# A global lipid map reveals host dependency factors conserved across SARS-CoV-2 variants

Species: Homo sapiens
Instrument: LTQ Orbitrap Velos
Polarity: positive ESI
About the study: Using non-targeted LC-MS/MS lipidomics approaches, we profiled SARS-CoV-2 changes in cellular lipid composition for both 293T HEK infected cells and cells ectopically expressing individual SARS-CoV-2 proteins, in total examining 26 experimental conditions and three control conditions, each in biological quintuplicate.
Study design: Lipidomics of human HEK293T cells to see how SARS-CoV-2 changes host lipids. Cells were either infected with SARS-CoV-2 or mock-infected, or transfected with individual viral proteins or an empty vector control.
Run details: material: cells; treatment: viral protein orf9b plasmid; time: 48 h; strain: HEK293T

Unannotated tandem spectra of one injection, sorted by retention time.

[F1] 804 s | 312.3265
312.327|100% 312.272|24% 312.361|10% 311.255|1% 311.291|1%

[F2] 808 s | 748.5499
184.057|100% 494.315|89% 522.408|59% 476.491|48% 504.426|31% 730.551|28% 521.766|5% 690.954|4%

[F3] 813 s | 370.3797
310.307|100% 146.942|79% 300.868|75%

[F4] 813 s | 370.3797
352.422|100% 227.044|93% 353.368|60% 311.343|15% 282.326|14% 157.207|11% 301.330|10% 326.942|7% 281.210|6% 257.213|4% 88.073|4%

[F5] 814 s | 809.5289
668.528|100% 667.668|14% 650.406|12% 791.635|7%

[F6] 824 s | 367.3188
309.201|100% 307.258|71% 185.216|69% 358.413|52% 233.038|38% 104.981|32% 262.224|31% 121.118|30% 296.326|30% 295.324|28% 285.113|22% 126.163|19% 214.268|17% 160.122|17% 237.299|16% 282.318|16% 137.051|15% 267.171|13% 157.149|11% 245.147|10% 188.971|9% 201.226|8% 112.111|6%

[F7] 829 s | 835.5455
691.441|100% 775.240|67% 817.760|43% 748.667|42% 753.200|37% 479.253|28% 818.764|28% 817.045|25% 678.907|22% 356.138|21% 805.501|21% 647.704|20% 638.706|20% 827.288|20% 575.667|18% 265.170|18% 341.783|18% 781.020|17% 650.806|16% 767.469|16% 357.056|15% 504.335|15% 540.392|14% 749.490|14% 715.020|14% 761.615|13% 799.481|13% 523.513|13%

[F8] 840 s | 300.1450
268.249|100% 282.250|40% 283.169|36% 291.265|22% 258.235|16% 273.105|15% 193.132|12% 265.250|10% 97.990|8% 227.190|7% 157.164|6% 238.733|6% 269.257|5% 241.221|4% 105.900|4%

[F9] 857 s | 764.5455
623.562|100% 184.119|34% 746.967|32% 622.747|20% 746.183|14% 483.314|14% 435.281|13% 401.411|13% 747.601|13% 677.569|12% 706.712|12% 463.369|10% 749.960|9% 705.583|8% 621.606|8% 267.294|7% 437.302|7% 341.385|6% 640.572|6% 583.501|6% 675.316|5% 704.516|5% 364.394|5% 730.622|5% 424.486|4% 719.687|4% 605.661|4% 625.345|4%

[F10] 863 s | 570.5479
272.282|100% 225.148|61% 553.414|27% 254.320|24% 371.292|15% 135.089|13% 149.119|9% 552.602|8% 158.174|8% 123.142|7% 514.726|6% 121.037|5% 151.183|5% 528.211|5% 271.274|4%

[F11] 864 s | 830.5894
772.739|100% 645.621|78% 689.828|46% 811.928|40% 571.712|38% 812.805|31% 743.559|27% 475.376|25% 813.768|23% 798.687|22% 787.566|21% 771.722|20% 524.640|20% 435.392|15% 570.486|15% 710.205|13% 797.851|12% 501.438|12% 749.348|12% 741.655|12% 184.077|12% 762.803|12% 588.692|11% 671.914|11% 431.327|10% 715.810|10% 646.655|10% 691.898|10%

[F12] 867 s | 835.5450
266.004|100% 570.548|30% 168.027|24% 120.966|9% 592.529|5%

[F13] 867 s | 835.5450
265.912|100% 570.542|49% 690.413|26% 737.562|12% 592.528|6%

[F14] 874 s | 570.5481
272.268|100% 225.221|45% 254.295|24% 553.531|19% 135.106|18% 328.391|16% 496.533|13% 552.456|11% 121.078|6% 151.070|6% 172.173|5% 137.158|4% 205.107|4% 123.141|4%

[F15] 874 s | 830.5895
812.800|100% 283.135|73% 571.649|56% 771.629|53% 645.538|51% 770.607|36% 748.729|36% 717.639|35% 722.605|35% 565.625|34% 266.045|31% 787.630|31% 786.858|31% 570.573|30% 754.590|29% 707.653|27% 447.347|26% 267.059|23% 744.133|22% 280.042|22% 813.952|20% 549.546|20% 772.781|20% 550.208|20% 731.702|20% 785.681|18% 378.449|18% 208.017|18%

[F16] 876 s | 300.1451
283.284|100% 239.273|19% 172.107|17% 264.104|13% 281.216|13% 229.181|9% 179.170|7% 273.324|6%

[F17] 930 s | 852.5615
767.440|100% 793.554|78% 765.393|77% 764.390|75% 792.428|66% 794.676|42% 834.787|37% 770.468|32% 282.988|32% 766.159|29% 592.453|24% 286.994|21% 817.391|15% 578.497|15% 835.733|15% 779.665|14% 807.764|14% 651.328|14% 337.276|14% 684.561|13% 816.460|13% 579.688|12% 598.359|11% 693.483|11% 825.636|10% 461.200|10% 609.601|10% 723.651|10%

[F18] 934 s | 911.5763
651.531|100% 826.559|81% 650.599|29% 893.255|25% 791.468|20% 853.509|17% 795.515|16% 268.962|15% 851.574|15% 649.679|14% 793.611|11% 647.207|10% 283.969|10% 852.350|10% 767.563|10% 666.197|8% 613.001|7% 655.213|6% 207.105|6% 824.567|5% 627.953|5% 823.545|4% 283.031|4% 369.290|4% 632.450|4% 749.485|4%

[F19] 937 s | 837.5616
652.626|100% 778.583|22% 819.241|21% 651.611|20% 777.659|15% 755.183|11% 779.641|10% 650.528|10% 791.585|9% 722.540|9% 582.285|8% 752.548|8% 481.222|8% 763.702|7% 776.663|7% 736.731|6% 463.213|6% 577.515|6% 739.715|6% 679.611|6% 270.745|5% 556.358|5% 713.494|5% 693.663|5% 507.397|5% 725.517|5% 648.539|5% 559.378|5%

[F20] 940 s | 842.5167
266.009|100% 577.593|49% 697.541|21% 744.661|12% 599.589|5%

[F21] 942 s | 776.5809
522.433|100% 504.424|52% 184.045|43% 717.509|13% 758.670|6% 521.823|5%

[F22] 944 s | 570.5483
272.299|100% 225.158|47% 254.267|20% 328.308|12% 496.532|10% 135.048|9% 123.077|6% 271.334|5% 149.151|5% 121.021|5% 137.088|4%

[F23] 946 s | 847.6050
788.890|100% 746.677|98% 789.623|87% 829.453|73% 509.229|66% 735.709|64% 604.703|60% 765.681|55% 283.068|53% 662.744|48% 830.412|44% 222.153|42% 587.563|39% 506.323|36% 786.915|35% 284.050|31% 459.229|30% 817.959|29% 760.674|28% 565.003|26% 510.392|25% 648.586|25% 734.461|24% 666.628|23% 828.616|22% 745.758|22% 802.643|21% 766.299|20%

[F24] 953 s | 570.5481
272.337|100% 225.210|43% 254.290|20% 328.370|12% 496.538|11% 135.120|8% 149.130|6% 121.149|5% 137.170|4%

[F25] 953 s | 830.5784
743.551|100% 772.610|86% 812.687|46% 570.640|36% 645.554|26% 771.559|26% 744.619|18% 571.557|15% 770.388|13% 184.142|13% 811.792|10% 795.802|10% 703.893|10% 576.099|8% 685.537|7% 632.678|7% 623.595|7% 729.419|7% 433.214|6% 773.377|6% 564.920|6% 460.304|6% 475.279|5% 727.524|5% 647.610|5% 787.868|5% 687.693|5% 282.935|5%

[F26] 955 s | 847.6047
789.513|100% 221.960|31% 283.081|27% 746.393|22% 604.650|20% 662.772|19% 626.758|15% 564.331|14% 509.239|13% 829.696|10% 506.416|10% 735.561|10% 788.531|9% 592.405|9% 571.009|9% 787.570|8% 664.463|7% 648.641|7% 804.703|6% 575.467|5% 628.434|5% 814.614|5% 747.402|4% 663.740|4% 758.953|4% 824.450|4% 565.478|4% 284.136|4%

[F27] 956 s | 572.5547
225.277|100% 226.262|85% 254.259|42% 497.668|30% 135.107|28% 329.400|26% 149.134|24% 123.156|23% 227.260|20% 150.132|15% 330.405|14% 136.124|13% 152.181|11% 137.161|11% 121.008|10% 124.143|10% 159.202|8% 515.651|7% 496.600|7% 555.513|7% 158.155|7% 177.162|7% 554.582|7% 516.616|6% 163.136|6% 122.089|6% 138.160|6% 178.189|5%

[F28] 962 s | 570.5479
272.276|100% 225.215|52% 328.318|13% 496.447|11% 135.127|9% 121.096|5% 553.610|5% 149.145|5% 123.126|5% 137.142|4%

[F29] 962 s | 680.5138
184.074|100% 185.077|27% 186.078|13%

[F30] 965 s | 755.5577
184.074|100% 570.548|35% 185.077|13% 638.452|5%

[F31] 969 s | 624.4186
537.334|100% 566.404|16% 605.585|13% 339.266|8% 606.476|8% 338.319|6% 545.898|6% 568.199|6% 340.341|6% 356.315|6% 503.226|5% 607.564|5% 313.291|5% 615.403|5% 551.273|4% 500.588|4%

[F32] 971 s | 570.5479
225.211|100% 328.308|34% 496.578|22% 135.122|22% 149.119|16% 123.165|13% 121.034|8% 172.040|8%

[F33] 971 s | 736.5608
718.568|100% 595.579|82% 184.091|53% 678.571|27% 551.587|25% 719.452|18% 692.855|10% 594.965|8% 659.760|7% 717.701|7% 727.066|7% 677.656|7% 499.273|6% 550.808|6% 481.133|6% 706.733|6% 622.928|6% 558.523|6% 563.612|5% 475.470|4%

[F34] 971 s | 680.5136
184.074|100% 185.077|30% 186.078|13%

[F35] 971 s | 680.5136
184.065|100% 185.078|29% 186.084|12%

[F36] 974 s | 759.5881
701.498|100% 574.608|56% 700.633|56% 741.681|49% 433.375|45% 572.519|40% 618.580|38% 281.067|14% 504.224|12% 442.345|11% 587.665|11% 654.560|10% 520.615|10% 639.095|10% 341.274|10% 716.322|10% 624.578|10% 355.194|9% 447.363|9% 671.500|9% 603.673|8% 349.359|8% 552.547|8% 489.280|8% 565.196|7% 225.231|7% 429.020|7% 649.575|7%

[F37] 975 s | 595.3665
577.662|100% 576.930|93% 309.336|49% 539.398|32% 281.282|32% 318.351|31% 457.390|28% 312.355|24% 250.078|24% 536.501|23% 323.097|21% 459.976|21% 432.320|21% 585.686|20% 267.208|19% 527.587|18% 499.544|18% 423.434|17% 477.213|16% 502.179|16% 525.602|16% 310.694|14% 578.593|13% 255.233|13% 537.779|12% 348.265|12% 283.250|12% 209.123|11%

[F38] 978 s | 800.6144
712.488|100% 713.493|80% 184.074|58% 460.252|53% 461.254|38% 459.247|28% 340.293|22% 570.554|15% 339.292|13% 470.269|13% 617.461|11% 341.299|10% 146.982|10% 598.547|8% 609.448|8% 601.529|7% 462.257|6% 120.967|6% 486.857|6% 562.534|6% 174.884|6% 467.770|6% 127.003|5% 264.974|5% 610.762|5% 658.129|5% 159.972|5% 149.980|5%

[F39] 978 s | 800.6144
712.512|100% 713.535|84% 460.246|73% 461.340|43% 459.213|32% 601.616|30% 741.532|20% 740.603|17% 782.623|15% 570.599|11% 781.543|11% 646.547|10% 462.297|7% 231.084|6% 742.617|5% 184.152|4%

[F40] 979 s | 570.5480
272.327|100% 225.179|49% 328.362|12% 135.091|8% 123.080|7% 207.189|6% 149.130|6% 121.101|6% 151.151|6%

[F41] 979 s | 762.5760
184.074|100% 195.003|11%

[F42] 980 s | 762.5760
704.548|100% 577.633|46% 184.147|38% 621.603|26% 563.531|24% 590.671|16% 744.820|15% 522.521|13% 703.359|10% 576.687|9% 568.575|9% 575.577|8% 496.470|7% 719.791|7% 324.343|5% 339.395|4%

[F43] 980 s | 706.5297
184.074|100% 185.077|29% 186.078|12%

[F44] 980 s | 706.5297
184.054|100% 185.068|27% 186.067|13%

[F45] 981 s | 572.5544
273.299|100% 272.274|72% 225.178|42% 226.199|36% 274.321|25% 255.285|21% 254.251|18% 329.372|16% 135.149|13% 497.399|13% 137.129|9% 136.082|9% 149.098|8% 328.361|8% 498.484|7% 158.177|6% 121.124|5% 151.126|5%

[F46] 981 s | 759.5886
741.673|100% 700.560|48% 447.397|46% 437.436|44% 504.196|33% 716.664|30% 184.147|28% 374.271|25% 574.552|23% 265.034|22% 687.242|21% 573.641|21% 705.579|21% 195.147|14% 448.308|14% 511.712|14% 570.714|13% 654.658|13% 339.329|13% 282.087|12% 314.290|9% 527.420|8% 725.631|8% 425.455|7%

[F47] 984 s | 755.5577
184.074|100% 570.549|41% 185.077|16%

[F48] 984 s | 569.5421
271.293|100% 225.186|51% 253.249|29% 495.661|14% 135.035|8% 551.534|8% 123.142|7% 149.029|7%

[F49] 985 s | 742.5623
184.074|100% 162.956|85% 683.405|24% 521.457|18% 207.999|4%

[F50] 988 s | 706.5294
184.074|100% 185.077|28% 186.078|12%

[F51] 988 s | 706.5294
184.084|100% 185.078|30% 186.075|15%
